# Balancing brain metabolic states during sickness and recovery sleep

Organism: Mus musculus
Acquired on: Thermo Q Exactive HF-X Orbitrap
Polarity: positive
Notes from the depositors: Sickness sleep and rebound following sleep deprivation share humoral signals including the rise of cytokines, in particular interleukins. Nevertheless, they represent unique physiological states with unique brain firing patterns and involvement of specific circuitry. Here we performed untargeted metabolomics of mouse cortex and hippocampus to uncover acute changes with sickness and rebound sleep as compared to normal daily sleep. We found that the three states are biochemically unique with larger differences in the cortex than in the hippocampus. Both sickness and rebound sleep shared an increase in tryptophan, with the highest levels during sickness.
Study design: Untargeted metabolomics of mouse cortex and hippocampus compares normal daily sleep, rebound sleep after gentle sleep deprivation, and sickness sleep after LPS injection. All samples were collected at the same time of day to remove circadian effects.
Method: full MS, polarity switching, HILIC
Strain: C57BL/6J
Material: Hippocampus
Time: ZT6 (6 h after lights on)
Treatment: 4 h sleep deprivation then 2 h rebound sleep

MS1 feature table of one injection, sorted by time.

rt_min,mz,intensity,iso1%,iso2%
1.98,250.0503,1.1e6,-,-
1.98,212.1198,1.0e6,-,-
1.98,212.0709,7.5e5,-,-
1.98,212.1038,3.4e5,-,-
2.00,284.2865,1.8e6,-,-
2.00,184.1692,1.4e6,15,-
2.02,327.0070,4.8e5,-,-
2.02,268.2708,3.3e5,-,-
2.04,397.2703,3.1e5,-,-
2.06,284.3059,1.0e6,-,-
2.08,284.2561,1.4e6,-,-
2.08,284.3341,1.2e6,26,-
2.08,284.3086,5.6e5,-,-
2.08,284.3280,4.5e5,-,-
2.08,480.3144,3.7e5,-,-
2.08,399.2493,3.0e5,-,-
2.08,766.5350,2.9e5,-,-
2.08,473.2629,2.9e5,-,-
2.08,458.2330,2.8e5,-,-
2.08,160.1328,2.7e5,-,-
2.09,381.2962,3.1e6,25,-
2.09,539.5495,9.7e5,40,-
2.09,353.2651,3.8e5,-,-
2.09,284.3212,2.8e5,-,-
2.09,284.2689,2.8e5,-,-
2.11,144.9818,3.9e6,-,-
2.11,284.2652,3.2e5,-,-
2.11,285.3068,3.2e5,-,-
2.13,784.5743,6.4e5,58,-
2.13,642.6011,5.3e5,47,-
2.15,736.5733,3.0e5,-,-
2.17,118.0860,5.8e6,-,-
2.19,235.9124,6.0e5,-,-
2.21,233.9142,6.8e5,-,-
2.28,222.0520,3.8e6,-,-
2.28,123.0660,4.4e5,-,-
2.34,284.2540,2.8e5,-,-
2.39,124.0521,4.0e5,-,-
2.41,194.0842,3.3e6,-,-
2.51,732.6075,6.5e5,27,-
